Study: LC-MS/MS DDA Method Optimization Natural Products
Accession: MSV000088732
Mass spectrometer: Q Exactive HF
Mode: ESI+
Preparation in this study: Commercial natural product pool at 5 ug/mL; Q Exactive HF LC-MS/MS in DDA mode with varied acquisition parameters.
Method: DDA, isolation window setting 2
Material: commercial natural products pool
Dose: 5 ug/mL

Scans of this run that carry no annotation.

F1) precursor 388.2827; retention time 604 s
**VERY STRONG** 388.284
**STRONG** 184.889
**MEDIUM** 74.097; 89.061; 252.877
**WEAK** 69.071; 92.072; 95.128; 370.275

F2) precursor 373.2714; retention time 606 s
**VERY STRONG** 373.272
**STRONG** 74.097
**MEDIUM** 62.982; 81.070; 283.264; 303.321

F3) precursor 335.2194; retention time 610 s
**VERY STRONG** 335.219
**MEDIUM** 57.071; 74.097; 109.064; 124.966; 131.079; 151.937; 303.307; 303.340; 326.323

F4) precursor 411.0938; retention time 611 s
**VERY STRONG** 411.094
**STRONG** 74.097; 314.995; 343.223
**MEDIUM** 89.060; 227.149; 286.998; 312.996; 314.002; 399.935

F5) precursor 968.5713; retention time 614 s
**VERY STRONG** 195.063; 345.203; 489.283; 502.277; 968.571
**STRONG** 152.068; 180.063; 457.257; 459.275; 811.491

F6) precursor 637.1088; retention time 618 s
**VERY STRONG** 174.050; 213.037; 214.045
**STRONG** 62.982; 429.263
**MEDIUM** 158.055; 202.044; 342.094; 430.265; 637.115

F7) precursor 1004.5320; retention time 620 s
**VERY STRONG** 936.545
**STRONG** 174.050; 213.037; 214.045; 397.235; 409.235; 429.261; 636.312; 937.547
**MEDIUM** 209.042

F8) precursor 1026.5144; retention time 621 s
**VERY STRONG** 397.235
**STRONG** 174.050; 202.045; 214.045; 419.217; 429.261; 636.313
**MEDIUM** 213.037; 398.239; 451.243

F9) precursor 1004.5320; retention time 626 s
**VERY STRONG** 936.544
**STRONG** 174.050; 209.041; 213.038; 214.045; 397.235; 409.234; 429.260; 636.313; 937.548

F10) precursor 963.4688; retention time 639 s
**VERY STRONG** 895.481
**STRONG** 896.484
**MEDIUM** 183.063; 217.152; 327.192; 449.251; 751.404
**WEAK** 90.977; 240.112; 455.239

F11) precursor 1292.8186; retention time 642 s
**VERY STRONG** 1224.830
**STRONG** 1112.742; 1134.723; 1135.727; 1225.833
**MEDIUM** 575.392; 1084.745; 1113.746; 1196.834; 1206.825

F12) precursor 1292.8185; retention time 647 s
**VERY STRONG** 1224.831
**STRONG** 1112.743; 1134.723; 1135.725; 1225.834
**MEDIUM** 646.425; 1084.749; 1085.746; 1113.743; 1206.820

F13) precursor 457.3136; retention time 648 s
**VERY STRONG** 457.311
**STRONG** 74.097; 184.889
**MEDIUM** 57.070; 171.015; 252.875
**WEAK** 118.878; 197.066; 297.812

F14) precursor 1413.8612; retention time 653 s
**VERY STRONG** 675.408
**STRONG** 676.411
**MEDIUM** 443.277; 461.288; 657.398; 707.434

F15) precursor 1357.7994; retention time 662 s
**VERY STRONG** 679.403
**STRONG** 661.392; 680.407
**MEDIUM** 447.272; 465.283; 662.396
**WEAK** 487.303; 567.367

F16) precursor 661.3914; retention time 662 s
**VERY STRONG** 661.388
**STRONG** 74.097; 429.261; 447.270
**MEDIUM** 52.921; 89.060; 104.016; 347.221; 469.294; 643.389

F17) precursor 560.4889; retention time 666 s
**VERY STRONG** 74.097
**MEDIUM** 57.071; 207.990; 303.336; 496.384
**WEAK** 82.068; 270.824

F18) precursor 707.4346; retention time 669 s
**VERY STRONG** 675.408; 707.425
**STRONG** 74.097; 461.287; 676.412; 689.389
**MEDIUM** 443.276; 483.308; 657.396; 690.395

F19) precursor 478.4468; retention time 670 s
**VERY STRONG** 74.097
**STRONG** 325.272
**MEDIUM** 57.070; 303.332

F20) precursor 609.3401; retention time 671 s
**VERY STRONG** 609.339
**MEDIUM** 74.097; 217.923
**WEAK** 53.902; 57.070; 65.041; 217.897; 303.331; 524.049; 547.284

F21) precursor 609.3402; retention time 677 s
**VERY STRONG** 609.339
**STRONG** 74.097
**WEAK** 57.071; 70.065; 82.923; 111.841; 282.280; 419.012; 522.382

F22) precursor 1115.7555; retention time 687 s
**VERY STRONG** 715.401
**STRONG** 716.406
**MEDIUM** 216.805; 697.387; 715.545
**WEAK** 303.323

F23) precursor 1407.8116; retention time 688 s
**VERY STRONG** 715.400
**STRONG** 716.404
**MEDIUM** 697.390

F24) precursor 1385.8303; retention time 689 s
**VERY STRONG** 693.418
**STRONG** 675.408; 694.421
**MEDIUM** 461.287; 479.298; 501.319; 676.411
**WEAK** 581.381; 657.397

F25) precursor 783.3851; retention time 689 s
**VERY STRONG** 715.400; 737.382
**STRONG** 495.269; 513.279; 535.262; 716.403; 738.386
**MEDIUM** 181.123; 299.159; 697.390

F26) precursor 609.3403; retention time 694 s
**VERY STRONG** 609.340
**STRONG** 457.350
**MEDIUM** 64.978; 74.097; 303.340
**WEAK** 60.016; 91.058; 285.011; 348.088; 504.963

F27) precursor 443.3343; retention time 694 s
**VERY STRONG** 443.335
**MEDIUM** 74.097; 185.030
**WEAK** 57.937; 99.889; 109.102; 149.095; 171.015

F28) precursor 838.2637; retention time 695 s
**VERY STRONG** 226.952
**STRONG** 90.977; 158.964; 346.030; 353.001; 354.008; 368.012; 518.080; 558.109; 618.133

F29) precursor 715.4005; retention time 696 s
**VERY STRONG** 715.400
**MEDIUM** 74.097; 479.298; 697.389
**WEAK** 62.982; 64.978; 187.035; 218.993; 501.316; 698.394

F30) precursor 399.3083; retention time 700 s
**VERY STRONG** 399.310
**STRONG** 74.097
**MEDIUM** 57.071; 311.297
**WEAK** 209.184; 303.342

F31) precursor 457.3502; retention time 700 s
**VERY STRONG** 457.348
**MEDIUM** 74.097; 171.014; 184.889; 218.099; 218.124
**WEAK** 154.844; 184.979; 197.066; 252.876

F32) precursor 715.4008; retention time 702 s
**VERY STRONG** 715.400
**STRONG** 74.097
**MEDIUM** 57.071; 64.978; 185.081; 303.331; 443.310; 529.661; 697.387
**WEAK** 90.976

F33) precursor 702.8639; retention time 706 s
**VERY STRONG** 90.977; 158.964; 226.952
**MEDIUM** 89.060; 159.998; 362.927
**WEAK** 133.086; 294.939; 303.329

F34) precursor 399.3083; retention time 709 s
**VERY STRONG** 399.310
**STRONG** 74.097
**MEDIUM** 311.296
**WEAK** 57.071; 81.024; 89.925; 286.194

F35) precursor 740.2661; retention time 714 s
**VERY STRONG** 316.019; 317.027; 318.035; 439.100; 680.244; 681.249; 740.265
**STRONG** 468.102; 594.208; 595.213

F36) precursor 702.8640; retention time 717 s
**VERY STRONG** 90.977; 158.964; 226.952
**MEDIUM** 125.096; 362.926
**WEAK** 159.998; 294.939

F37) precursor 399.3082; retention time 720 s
**VERY STRONG** 399.309
**MEDIUM** 74.097; 311.297
**WEAK** 61.891; 64.978

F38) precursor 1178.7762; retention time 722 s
**VERY STRONG** 226.951
**STRONG** 90.977; 158.964; 362.926; 430.913
**MEDIUM** 294.938; 498.902
**WEAK** 566.890

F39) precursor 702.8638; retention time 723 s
**VERY STRONG** 90.977; 158.964; 226.952
**MEDIUM** 362.925

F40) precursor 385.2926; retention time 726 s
**VERY STRONG** 385.293
**STRONG** 74.097
**MEDIUM** 174.076
**WEAK** 63.014; 83.938; 122.136

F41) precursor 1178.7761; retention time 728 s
**VERY STRONG** 226.952
**STRONG** 90.977; 158.964; 362.927; 430.914
**MEDIUM** 294.939; 498.903; 566.889
**WEAK** 303.348

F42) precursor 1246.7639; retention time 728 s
**VERY STRONG** 226.951
**STRONG** 90.977; 158.964; 362.926; 430.913
**MEDIUM** 294.938; 498.899; 566.887

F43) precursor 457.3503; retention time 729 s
**VERY STRONG** 457.352
**MEDIUM** 74.097; 171.014; 184.889; 184.980
**WEAK** 232.014; 430.346

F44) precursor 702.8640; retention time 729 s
**VERY STRONG** 90.977; 158.964; 226.951
**MEDIUM** 362.926
**WEAK** 159.998

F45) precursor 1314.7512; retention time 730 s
**VERY STRONG** 226.952
**STRONG** 90.977; 158.964; 362.926; 430.914
**MEDIUM** 294.940; 303.319; 498.902; 566.887

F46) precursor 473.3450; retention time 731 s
**VERY STRONG** 473.346
**STRONG** 74.097
**MEDIUM** 64.978; 90.977; 132.987
**WEAK** 200.952; 296.157; 314.967

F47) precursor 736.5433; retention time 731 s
**VERY STRONG** 74.097
**MEDIUM** 57.071; 64.978; 90.977; 158.964; 226.952; 495.268
**WEAK** 439.204; 551.331

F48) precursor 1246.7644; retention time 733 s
**VERY STRONG** 226.952
**STRONG** 90.977; 158.964; 362.927; 430.914
**MEDIUM** 294.940; 498.902; 566.889
**WEAK** 219.014

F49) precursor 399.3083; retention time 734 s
**VERY STRONG** 399.309
**MEDIUM** 74.097
**WEAK** 57.071; 64.978; 83.049; 220.768

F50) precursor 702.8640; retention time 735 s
**VERY STRONG** 90.977; 158.964; 226.952
**MEDIUM** 362.927
**WEAK** 159.998

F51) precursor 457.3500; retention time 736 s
**VERY STRONG** 457.348
**MEDIUM** 74.097; 171.015; 184.889; 184.980; 252.876
**WEAK** 64.978; 70.077; 189.104; 197.066

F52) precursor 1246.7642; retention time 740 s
**VERY STRONG** 226.952
**STRONG** 90.977; 158.964; 362.926; 430.914
**MEDIUM** 294.938; 498.902; 566.887

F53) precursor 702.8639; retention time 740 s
**VERY STRONG** 90.977; 158.964; 226.952
**MEDIUM** 362.928

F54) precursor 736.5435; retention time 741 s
**VERY STRONG** 74.097
**STRONG** 90.977; 226.952
**MEDIUM** 57.071; 64.978; 158.964; 220.752; 439.200; 495.267; 551.328

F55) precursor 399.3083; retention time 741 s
**VERY STRONG** 399.309
**STRONG** 74.097
**MEDIUM** 220.165; 220.188
**WEAK** 57.071; 64.978; 108.091; 177.174; 311.294; 395.857

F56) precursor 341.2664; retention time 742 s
**VERY STRONG** 341.266
**MEDIUM** 53.034; 64.978; 74.097; 250.845; 291.007; 303.319

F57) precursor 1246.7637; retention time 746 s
**VERY STRONG** 226.952
**STRONG** 90.977; 158.964; 362.926; 430.914
**MEDIUM** 294.940; 498.901; 566.890

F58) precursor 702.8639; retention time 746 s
**VERY STRONG** 90.977; 158.964; 226.952
**MEDIUM** 362.926

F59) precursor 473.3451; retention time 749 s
**VERY STRONG** 473.346
**MEDIUM** 64.978; 74.097; 132.987
**WEAK** 75.984; 88.988; 90.977; 177.151; 200.953; 267.290

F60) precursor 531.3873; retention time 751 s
**VERY STRONG** 531.388
**STRONG** 90.977; 158.964
**MEDIUM** 64.978; 74.097; 105.001; 190.970; 226.952
**WEAK** 57.071; 59.042
